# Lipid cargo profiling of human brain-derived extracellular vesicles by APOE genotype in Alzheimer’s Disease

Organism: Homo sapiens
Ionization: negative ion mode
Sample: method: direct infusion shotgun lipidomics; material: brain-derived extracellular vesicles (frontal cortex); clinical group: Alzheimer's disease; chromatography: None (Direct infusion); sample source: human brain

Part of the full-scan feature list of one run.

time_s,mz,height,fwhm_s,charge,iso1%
137,601.500,7.0e4,9,-,-
137,840.536,7.0e4,9,-,-
137,651.478,6.9e4,12,-,-
137,874.611,6.8e4,4,-,-
137,917.543,6.6e4,8,-,-
137,711.481,6.5e4,3,2,85
137,880.501,6.4e4,3,-,-
137,850.641,6.3e4,4,-,-
137,754.578,6.2e4,12,-,-
137,754.944,6.2e4,17,-,-
137,911.569,5.9e4,11,-,-
137,748.503,5.9e4,10,-,-
137,809.940,5.9e4,5,-,-
137,744.521,5.9e4,3,-,-
137,819.521,5.9e4,4,-,-
137,641.352,5.8e4,4,-,-
137,567.952,5.7e4,12,-,-
137,901.549,5.7e4,14,-,-
137,870.518,5.6e4,3,-,-
137,842.630,5.6e4,4,-,-
137,812.511,5.5e4,7,-,-
137,808.513,5.5e4,12,-,-
137,654.562,5.5e4,4,-,-
137,742.335,5.5e4,11,-,-
137,722.517,5.4e4,4,-,-
137,608.288,5.3e4,6,-,-
137,850.526,5.3e4,12,-,-
137,808.529,5.3e4,11,-,-
137,721.505,4.9e4,12,-,-
137,664.350,4.9e4,11,-,-
137,854.523,4.9e4,13,-,-
137,756.521,4.8e4,3,-,-
137,836.622,4.6e4,7,-,-
137,657.581,4.5e4,6,-,-
137,717.945,4.5e4,5,-,-
137,588.958,4.4e4,5,-,-
137,875.680,4.4e4,8,-,-
137,668.578,4.4e4,18,-,-
137,588.333,4.3e4,5,-,-
137,793.441,4.3e4,6,-,-
137,552.960,4.1e4,9,-,-
137,783.539,4.1e4,15,-,-
137,798.567,4.1e4,6,-,-
137,608.955,3.9e4,6,-,-
137,933.538,9.1e4,4,-,-
137,558.335,8.8e4,4,-,-
137,780.520,8.7e4,3,-,-
137,619.418,8.6e4,3,-,-
137,729.228,8.6e4,8,-,-
137,654.951,8.5e4,4,-,-
137,680.577,8.5e4,8,-,-
137,892.933,8.5e4,8,-,-
137,695.416,7.9e4,4,-,-
137,852.508,7.9e4,3,-,-
137,892.536,7.7e4,4,-,-
137,872.844,7.6e4,4,-,-
137,736.407,7.6e4,7,-,-
137,669.298,7.5e4,12,-,-
137,686.272,7.4e4,3,-,-
137,920.927,7.1e4,15,-,-
137,949.567,6.8e4,5,-,-
137,559.144,6.6e4,2,-,-
137,659.540,6.5e4,3,-,-
137,624.956,6.4e4,21,-,-
137,631.510,6.3e4,8,-,-
137,798.554,6.2e4,10,-,-
137,556.306,5.9e4,9,-,-
137,844.610,5.7e4,4,-,-
137,627.533,5.7e4,15,-,-
137,594.343,5.5e4,4,-,-
137,660.451,5.4e4,3,-,-
137,594.381,5.4e4,4,-,-
137,968.948,5.3e4,5,-,-
137,736.490,5.0e4,2,-,-
137,604.953,5.0e4,4,-,-
137,827.495,4.9e4,6,-,-
137,832.647,4.6e4,9,-,-
137,743.444,4.6e4,4,-,-
137,564.296,4.5e4,4,-,-
137,763.527,4.5e4,13,-,-
137,668.381,4.4e4,6,-,-
137,624.354,4.2e4,6,-,-
137,676.385,4.1e4,3,-,-
138,564.586,5.3e4,11,-,-
138,793.560,3.1e4,9,-,-
139,850.650,5.7e4,7,-,-
139,821.537,5.4e4,12,-,-
139,797.568,4.4e4,16,-,-
140,776.439,7.0e4,10,-,-
140,769.505,6.3e4,5,-,-
140,934.541,5.7e4,21,-,-
140,778.540,5.5e4,4,-,-
140,558.957,5.2e4,26,3,90
140,751.530,4.6e4,4,-,-
140,659.521,4.5e4,7,-,-
140,784.513,4.3e4,6,-,-
140,648.354,4.2e4,5,-,-
140,827.522,3.9e4,16,-,-
140,724.950,3.4e4,9,-,-
140,662.369,3.2e4,6,-,-
141,653.387,4.0e4,8,-,-
141,684.947,4.0e4,7,-,-
141,867.524,3.5e4,4,-,-
141,755.581,3.1e4,5,-,-
141,688.951,2.9e4,6,-,-
141,757.504,3.9e4,12,-,-
142,602.521,7.7e4,13,-,-
142,849.664,6.5e4,12,-,-
142,854.937,6.3e4,12,-,-
142,653.494,6.0e4,12,-,-
142,765.528,5.8e4,8,-,-
142,720.942,5.6e4,23,-,-
142,760.553,5.2e4,12,-,-
142,660.556,4.6e4,14,-,-
142,842.550,4.4e4,12,-,-
142,737.495,8.9e4,7,-,-
142,617.949,8.4e4,12,-,-
142,736.508,7.0e4,13,-,-
142,820.935,6.2e4,44,-,-
142,778.519,5.8e4,8,-,-
142,726.947,5.6e4,12,-,-
142,836.398,5.5e4,24,-,-
142,690.947,5.2e4,9,-,-
142,736.991,5.0e4,4,-,-
142,599.530,4.9e4,17,-,-
142,630.209,4.5e4,7,-,-
142,723.499,4.4e4,8,-,-
142,574.958,4.4e4,16,-,-
142,608.954,4.3e4,9,-,-
142,893.539,4.3e4,6,-,-
142,810.947,4.2e4,2,-,-
142,551.957,3.6e4,4,-,-
142,715.006,3.5e4,5,-,-
143,927.510,3.7e4,9,-,-
143,826.436,3.0e4,4,-,-
143,717.943,4.6e4,7,-,-
144,696.609,9.0e4,13,-,-
144,954.931,6.8e4,16,-,-
144,856.537,6.2e4,7,-,-
144,859.537,6.1e4,11,-,-
144,739.443,5.5e4,4,-,-
144,590.953,5.2e4,24,-,-
144,800.511,5.1e4,23,-,-
144,760.444,4.9e4,2,-,-
144,604.952,4.8e4,5,-,-
144,696.375,4.2e4,4,-,-
144,708.939,4.2e4,11,-,-
144,661.549,4.2e4,4,-,-
144,750.939,3.8e4,4,-,-
144,955.542,3.5e4,6,-,-
144,584.953,6.9e4,9,-,-
144,804.519,6.7e4,12,-,-
144,808.933,6.7e4,17,-,-
144,634.950,6.5e4,13,-,-
144,818.551,6.2e4,2,-,-
144,722.515,3.8e4,5,-,-
144,676.445,3.6e4,7,-,-
144,724.531,3.2e4,7,-,-
144,641.950,3.0e4,7,-,-
144,727.476,2.4e4,4,-,-
145,973.841,3.0e4,7,-,-
145,781.523,2.6e4,4,-,-
146,760.951,4.9e4,15,-,-
146,790.941,4.7e4,19,-,-
146,826.437,3.2e4,5,-,-
146,606.891,2.7e4,5,-,-
146,678.910,2.4e4,4,-,-
146,728.907,2.3e4,4,-,-
147,876.433,2.3e4,7,-,-
147,575.959,1.6e4,5,-,-
147,804.540,1.5e4,5,-,-
148,875.679,3.4e4,8,-,-
149,588.957,3.5e4,5,-,-
149,591.953,3.1e4,5,-,-
149,721.505,3.0e4,10,-,-
149,608.287,2.9e4,8,-,-
149,552.960,2.8e4,3,-,-
149,567.447,2.8e4,7,-,-
149,836.621,2.7e4,3,-,-
149,893.540,2.7e4,5,-,-
149,560.300,2.6e4,4,-,-
149,790.539,8.7e4,4,-,-
149,739.442,3.1e4,12,-,-
149,602.577,2.7e4,4,-,-
149,770.955,2.6e4,6,-,-
149,678.364,2.5e4,6,-,-
149,756.520,2.4e4,4,-,-
150,659.521,3.2e4,11,-,-
151,794.570,3.7e4,14,-,-
151,780.953,3.6e4,8,-,-
151,804.542,3.3e4,4,-,-
151,603.478,3.2e4,5,-,-
151,606.379,2.9e4,4,-,-
152,693.446,5.6e4,6,-,-
152,726.442,3.3e4,14,-,-
152,691.948,3.0e4,11,-,-
153,667.946,4.9e4,7,-,-
153,744.521,4.4e4,5,-,-
153,890.935,3.9e4,7,-,-
153,859.936,3.8e4,5,-,-
